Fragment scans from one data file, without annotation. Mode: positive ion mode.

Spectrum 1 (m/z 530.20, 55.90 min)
389.1913[6] / 390.1880[2] / 530.2000[100]
